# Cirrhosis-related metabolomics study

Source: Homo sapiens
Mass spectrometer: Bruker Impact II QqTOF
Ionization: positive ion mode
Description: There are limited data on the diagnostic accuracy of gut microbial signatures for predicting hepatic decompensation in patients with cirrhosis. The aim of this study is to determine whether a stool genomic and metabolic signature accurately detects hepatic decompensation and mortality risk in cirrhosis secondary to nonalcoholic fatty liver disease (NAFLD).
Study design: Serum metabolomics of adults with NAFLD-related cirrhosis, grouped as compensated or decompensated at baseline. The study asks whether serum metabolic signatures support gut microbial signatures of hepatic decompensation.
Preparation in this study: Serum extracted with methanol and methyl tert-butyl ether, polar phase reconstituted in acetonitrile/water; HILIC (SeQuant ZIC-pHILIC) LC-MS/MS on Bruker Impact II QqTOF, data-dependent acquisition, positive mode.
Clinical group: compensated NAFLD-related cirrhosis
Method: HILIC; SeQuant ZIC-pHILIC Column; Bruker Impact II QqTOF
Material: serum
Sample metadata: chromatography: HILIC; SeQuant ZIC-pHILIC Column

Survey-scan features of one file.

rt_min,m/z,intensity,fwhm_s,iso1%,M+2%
31.13,130.070,6.6e2,5,-,-
31.13,126.060,5.0e2,4,-,-
31.13,359.322,9.0e2,10,-,-
31.13,141.119,6.4e2,18,-,-
31.15,339.338,5.8e2,5,-,-
31.16,628.385,6.5e2,30,-,-
31.16,432.289,5.8e2,40,-,-
31.16,664.470,5.6e2,7,-,-
31.18,210.093,9.0e2,42,-,-
31.18,146.087,6.6e2,27,-,-
31.18,113.075,4.2e2,4,-,-
31.20,251.191,6.4e2,9,-,-
31.21,150.097,1.4e3,67,-,-
31.21,102.132,7.9e2,3,-,-
31.21,272.976,5.1e2,12,-,-
31.24,137.076,6.0e2,23,-,-
31.24,239.157,5.3e2,9,-,-
31.25,696.939,7.4e2,41,-,-
31.25,113.064,6.5e2,8,-,-
31.25,251.994,5.6e2,4,-,-
31.25,115.074,4.1e2,12,-,-
31.26,128.087,7.1e2,33,-,-
31.26,73.068,5.4e2,7,-,-
31.29,128.076,6.6e2,9,-,-
31.29,420.338,5.8e2,15,-,-
31.29,144.987,5.8e2,13,-,-
31.29,159.071,5.3e2,6,-,-
31.31,255.240,6.6e2,3,-,-
31.31,227.206,4.6e2,7,-,-
31.32,339.353,7.9e2,45,-,-
31.33,163.139,5.6e2,3,-,-
31.33,89.064,5.2e2,13,-,-
31.33,364.053,5.0e2,8,-,-
31.33,168.079,4.8e2,7,-,-
31.33,393.248,4.7e2,8,-,-
31.34,269.254,9.2e2,46,-,-
31.34,199.102,4.2e2,7,-,-
31.35,297.250,8.0e2,24,-,-
31.36,339.334,4.7e2,10,-,-
31.36,181.077,4.3e2,12,-,-
